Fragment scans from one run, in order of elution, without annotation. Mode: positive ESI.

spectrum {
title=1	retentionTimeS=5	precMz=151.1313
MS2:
93.0674:25
99.9860:24
106.0001:21
106.0630:38
107.0771:24
115.0516:23
118.0725:21
120.0795:114
122.0967:23
134.0968:236
135.1039:1000
136.1074:89
137.0996:26
148.1134:26
149.0958:25
151.1316:131
}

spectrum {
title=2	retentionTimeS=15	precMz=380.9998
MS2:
131.0098:96
141.9586:125
143.0276:96
192.9647:120
193.1278:120
201.0934:127
203.0525:1000
204.9471:106
206.9693:124
210.9494:104
214.9848:189
215.9635:98
221.0735:147
245.9445:112
284.8974:96
292.9075:96
303.9951:156
331.2022:106
331.2225:158
333.0126:125
341.2416:129
342.8648:118
343.2187:122
350.9842:145
351.0200:106
359.0145:104
361.0575:98
369.0043:108
}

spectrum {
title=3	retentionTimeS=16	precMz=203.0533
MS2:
97.0349:223
97.9664:158
98.9791:140
108.9380:127
110.9768:210
115.0900:133
128.9858:129
130.9301:125
131.0045:341
131.9775:144
137.0181:140
141.0732:127
142.9515:129
143.8786:127
144.0004:147
152.9526:138
154.9508:232
156.9475:136
156.9804:311
159.9874:142
161.0287:125
163.0046:136
164.9568:131
173.0674:162
183.9953:140
200.9846:129
201.1358:129
203.0513:1000
}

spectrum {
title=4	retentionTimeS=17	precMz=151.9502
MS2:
91.0603:31
94.0721:41
98.9735:31
102.0542:26
102.8782:31
105.9591:23
106.0636:31
107.9556:21
109.9574:31
110.9768:33
112.9183:28
120.0801:45
121.0816:30
123.0987:31
128.0202:40
132.0042:28
133.0868:33
134.0563:41
134.0960:417
134.9456:20
135.0327:33
135.1037:562
136.1078:125
137.1100:31
144.0028:21
149.1273:26
150.0913:36
150.1277:1000
}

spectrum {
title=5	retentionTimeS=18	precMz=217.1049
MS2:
97.9664:71
98.8964:112
98.9736:76
100.9914:132
110.9768:134
111.0208:114
112.9925:119
113.0198:71
117.0152:134
125.9681:84
125.9859:145
128.9473:130
128.9812:162
129.9482:127
139.0053:86
149.0131:69
161.0251:130
166.0166:91
167.9918:134
169.0071:78
169.9528:80
176.9718:127
177.0056:179
178.0165:123
183.0085:134
215.0139:97
217.1046:1000
}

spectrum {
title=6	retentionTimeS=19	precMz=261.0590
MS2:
110.9789:94
111.0355:79
112.9902:99
131.0007:95
137.0204:87
140.9691:81
142.0819:105
145.9654:91
156.0357:113
158.9369:76
159.0322:92
171.0182:92
171.9408:83
172.1078:110
176.9692:118
177.1334:95
188.9714:113
189.0261:91
189.0589:111
193.0144:92
198.9851:87
203.0426:76
203.1192:78
214.9352:83
229.0327:366
240.0101:86
246.0912:89
261.0560:1000
}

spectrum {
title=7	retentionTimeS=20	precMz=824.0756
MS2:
182.0003:120
203.0509:526
205.0681:98
215.9693:93
221.0676:122
264.2635:78
397.9001:82
444.9722:100
449.9229:91
540.0216:107
558.8251:74
593.9489:80
600.9196:82
619.7698:93
622.9497:87
630.8826:85
642.9417:89
644.0088:1000
645.0118:345
646.0072:118
662.8549:91
673.8912:105
687.9699:83
710.9175:82
715.9515:82
725.8691:87
731.3216:107
756.9780:80
}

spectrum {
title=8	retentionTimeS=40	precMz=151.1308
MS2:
90.9793:110
105.0697:103
106.9940:42
107.0455:64
108.0816:68
116.9312:54
119.0704:93
120.0824:80
131.9973:61
132.0793:85
134.0949:569
135.0079:93
135.1032:1000
136.1096:251
136.1527:51
137.1111:115
148.1082:65
149.1175:136
151.1311:319
}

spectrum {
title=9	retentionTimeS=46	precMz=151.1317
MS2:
94.0817:31
104.0076:26
106.0635:26
110.0092:30
110.9746:37
111.0417:33
115.9540:29
116.9742:26
117.0668:34
119.0693:26
120.0809:121
121.0865:39
122.0278:27
122.0498:24
122.1001:55
128.0201:26
132.0038:35
132.0815:30
134.0957:264
134.8877:22
135.1040:1000
136.1076:131
149.0300:35
151.1311:164
}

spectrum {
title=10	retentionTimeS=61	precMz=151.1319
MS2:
88.0133:77
88.9719:66
93.0729:53
93.0940:66
99.0131:78
102.0441:69
105.0554:62
106.0655:71
108.0796:83
110.0076:74
110.9767:88
111.0082:69
118.0053:80
119.0215:66
119.0367:87
119.0696:74
120.0783:208
128.0156:60
129.0173:65
131.9997:62
133.0059:59
133.0885:58
134.0968:287
135.1032:1000
136.1076:159
146.9937:53
148.1130:77
151.1286:325
}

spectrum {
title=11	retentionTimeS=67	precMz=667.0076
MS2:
290.9315:153
291.9406:110
291.9814:101
309.9362:175
311.9436:125
331.2206:106
331.9599:117
336.9315:91
352.9500:101
375.8980:113
376.2685:182
397.7648:94
398.8412:98
418.1105:127
455.9920:113
457.9533:106
466.0423:113
477.9952:153
479.8964:153
539.9985:115
558.0306:96
584.7926:96
602.0269:144
622.0258:1000
622.0999:96
623.0201:144
624.0234:103
664.1205:117
}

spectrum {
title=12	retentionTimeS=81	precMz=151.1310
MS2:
103.0498:86
106.0636:84
110.9789:86
111.0040:60
120.0815:161
121.0866:69
124.0190:83
131.0029:74
132.0038:197
133.0083:86
134.0952:449
134.8647:42
135.1035:1000
136.1087:86
139.0687:90
148.1058:63
151.1297:242
}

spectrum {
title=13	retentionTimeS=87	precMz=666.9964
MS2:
203.8742:140
212.9179:133
312.0808:64
355.2120:69
389.9723:143
393.9597:64
409.8624:143
411.9723:117
447.8987:152
475.9896:80
477.9745:97
501.9920:74
506.8193:69
529.9589:108
537.0148:83
558.0065:113
558.0394:76
561.1891:122
576.0379:99
582.0145:113
585.2117:74
602.0126:90
608.8830:138
618.7542:97
622.0283:1000
623.0364:76
647.2784:67
663.4491:78
}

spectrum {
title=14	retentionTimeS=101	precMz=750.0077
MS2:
129.0519:214
130.1580:1000
131.1624:69
132.0300:73
269.9455:99
331.9455:57
414.9587:88
426.9098:62
516.8190:76
538.0206:63
573.9190:62
584.9613:60
602.0220:263
603.8206:58
624.0177:90
624.0773:84
644.0153:118
689.9807:65
690.7546:55
705.6470:57
705.9814:265
706.9957:85
713.5674:62
723.9875:55
728.9979:84
729.9250:60
734.6294:57
745.0226:82
}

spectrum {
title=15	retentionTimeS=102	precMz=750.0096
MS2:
129.0513:105
130.1579:1000
131.1609:105
358.8973:80
393.9636:91
406.0195:95
439.0973:163
443.1811:105
457.8810:82
474.5621:80
494.3518:101
518.0096:89
554.8283:89
557.9030:80
565.8661:82
590.4518:118
602.0256:91
603.0083:97
618.9521:82
685.9716:113
686.9780:87
705.9761:103
706.9818:134
711.9150:105
723.9838:136
728.9657:99
735.0124:109
750.0055:105
}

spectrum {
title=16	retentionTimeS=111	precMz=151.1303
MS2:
93.0671:101
103.0518:79
107.0764:100
120.0810:118
131.9995:100
134.0939:192
135.1024:1000
136.0854:51
136.1055:130
136.9201:43
151.1305:308
}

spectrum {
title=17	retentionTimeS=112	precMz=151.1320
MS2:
66.9428:79
106.0640:91
107.0846:82
111.9727:63
120.0800:245
128.0185:87
130.0184:82
132.0045:94
134.0975:560
135.1036:1000
135.1352:75
136.1080:245
137.1088:72
148.1131:69
151.1310:300
}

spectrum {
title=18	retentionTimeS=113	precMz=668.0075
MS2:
243.9415:92
267.9480:78
286.9129:68
310.9778:113
311.9050:94
311.9453:70
323.2108:96
332.9216:100
339.2040:100
341.4178:150
382.8639:102
393.9679:98
416.9354:84
443.1937:100
477.9802:74
483.1763:88
484.3932:111
494.2632:94
510.1311:74
540.0057:68
546.9109:82
573.8951:98
591.4919:105
622.0277:1000
623.0356:160
625.4453:98
626.3315:86
666.0505:68
}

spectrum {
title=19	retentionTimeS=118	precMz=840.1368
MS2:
218.8713:87
221.0407:72
221.0792:78
234.9617:74
261.1279:59
283.9674:112
284.1082:77
296.9915:62
345.0938:78
385.9581:64
429.4588:62
458.4858:56
473.4527:52
484.0428:84
515.8194:62
574.9157:77
602.0319:89
617.9620:50
620.5323:65
622.0366:49
644.0100:1000
644.1124:64
645.0107:142
646.0200:61
664.0333:80
677.4548:61
691.9160:52
757.9578:69
}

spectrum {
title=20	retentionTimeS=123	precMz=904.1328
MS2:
264.9076:52
282.1160:68
283.0728:81
283.1071:74
284.1051:249
301.1079:96
379.0380:100
444.0322:74
444.5398:65
461.4440:58
495.0425:69
554.8339:54
598.0298:81
622.0358:58
625.0275:58
639.8367:55
644.0065:1000
645.0159:169
646.0137:124
648.3879:75
648.6312:80
673.7050:55
674.6609:51
677.9890:49
685.9615:48
695.9533:54
759.5096:77
842.9103:71
}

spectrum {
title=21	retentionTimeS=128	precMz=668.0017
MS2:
305.9900:75
356.0266:111
356.9208:93
380.8457:119
387.2301:77
398.8017:73
421.9817:87
438.7473:75
444.8462:134
473.8949:87
477.0628:105
483.9205:115
489.8577:69
513.9322:119
521.4034:121
537.8223:93
540.0094:99
551.0333:125
582.0195:126
590.3650:91
602.0203:75
606.1901:117
622.0268:1000
623.0284:170
625.0276:121
637.9303:89
648.9810:69
657.9910:103
}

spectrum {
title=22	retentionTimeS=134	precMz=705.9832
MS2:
219.9474:105
246.9441:117
307.9494:77
336.9426:111
365.1377:103
376.9909:67
401.4011:127
455.9837:105
456.0432:60
476.8757:101
479.0120:62
479.2124:75
505.9549:73
528.9239:85
545.8550:81
582.0124:99
598.4240:95
602.0202:210
614.5386:54
622.0079:121
644.0034:1000
645.0085:194
646.0021:79
657.9754:85
684.9817:83
685.9821:109
690.0063:65
705.9771:369
}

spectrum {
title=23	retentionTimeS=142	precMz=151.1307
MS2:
97.9683:85
112.0095:73
119.0758:52
120.0819:160
121.0909:87
131.9999:79
132.0803:73
132.9462:97
134.0972:313
134.9442:93
135.1044:1000
136.1066:136
136.9061:60
151.1297:310
}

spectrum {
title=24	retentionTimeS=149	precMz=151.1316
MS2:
90.9767:122
96.0864:118
104.0117:92
107.0703:69
114.9555:111
120.0806:416
126.9707:95
132.0047:136
134.0947:619
135.1041:1000
135.1352:169
136.1050:247
136.9877:122
148.1096:159
151.1302:393
}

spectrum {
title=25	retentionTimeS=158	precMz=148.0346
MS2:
106.0043:164
107.0744:82
110.9726:105
120.0826:228
122.0301:121
122.0939:121
130.0072:107
131.9997:189
134.0921:203
135.1031:1000
136.1597:89
146.0567:153
}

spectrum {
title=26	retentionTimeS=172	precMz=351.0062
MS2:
131.9865:85
143.8809:57
195.0018:70
209.0011:129
223.1674:96
229.9250:129
230.9462:81
236.0032:123
239.9452:114
241.9996:68
249.9619:79
259.0129:68
264.9172:85
269.9357:85
271.9142:101
272.9753:88
274.8758:64
276.9784:57
281.9054:123
285.9530:83
295.1972:85
305.9550:81
309.2010:85
310.2307:167
313.9364:61
337.9553:77
343.9230:81
349.1821:1000
}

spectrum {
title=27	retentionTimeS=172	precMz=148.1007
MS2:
94.0798:64
98.9537:52
106.0037:182
120.0812:93
124.0101:58
130.9460:56
132.0067:82
134.0946:277
135.1031:1000
}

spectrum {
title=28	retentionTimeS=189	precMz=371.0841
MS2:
125.9858:704
209.9833:623
227.9706:704
229.9229:582
235.0232:582
237.8595:602
271.9338:990
289.9412:582
300.9799:694
303.1313:745
310.9886:653
311.9400:582
327.9946:694
328.9919:673
329.2098:704
329.9902:633
331.9467:1000
333.9535:602
338.9944:571
341.1640:643
348.9974:725
355.9474:612
357.9966:561
371.0796:633
}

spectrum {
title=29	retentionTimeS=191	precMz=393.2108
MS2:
149.0189:54
154.9352:60
186.9602:79
201.9916:65
223.9052:65
251.9132:77
254.9229:56
271.9371:55
284.0210:65
291.9474:74
299.1493:61
311.0829:92
320.9962:66
329.9974:78
331.1843:61
333.9535:77
340.0070:68
344.7907:186
348.9956:81
349.0573:60
352.7144:60
367.0262:68
374.1290:75
374.9841:61
375.9597:60
379.8634:56
383.2377:66
393.2063:1000
}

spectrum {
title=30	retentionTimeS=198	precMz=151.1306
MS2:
63.0302:57
107.0735:71
108.0775:63
110.0144:71
111.0103:63
114.9447:32
120.0841:189
122.0916:78
130.9824:43
132.0003:88
134.0959:392
134.8623:31
135.1033:1000
135.1698:31
136.1073:298
147.0251:65
149.1223:50
151.1307:292
}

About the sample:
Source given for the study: mixed oral bacterial isolates
MS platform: maXis
Run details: material: biofilm extract
Data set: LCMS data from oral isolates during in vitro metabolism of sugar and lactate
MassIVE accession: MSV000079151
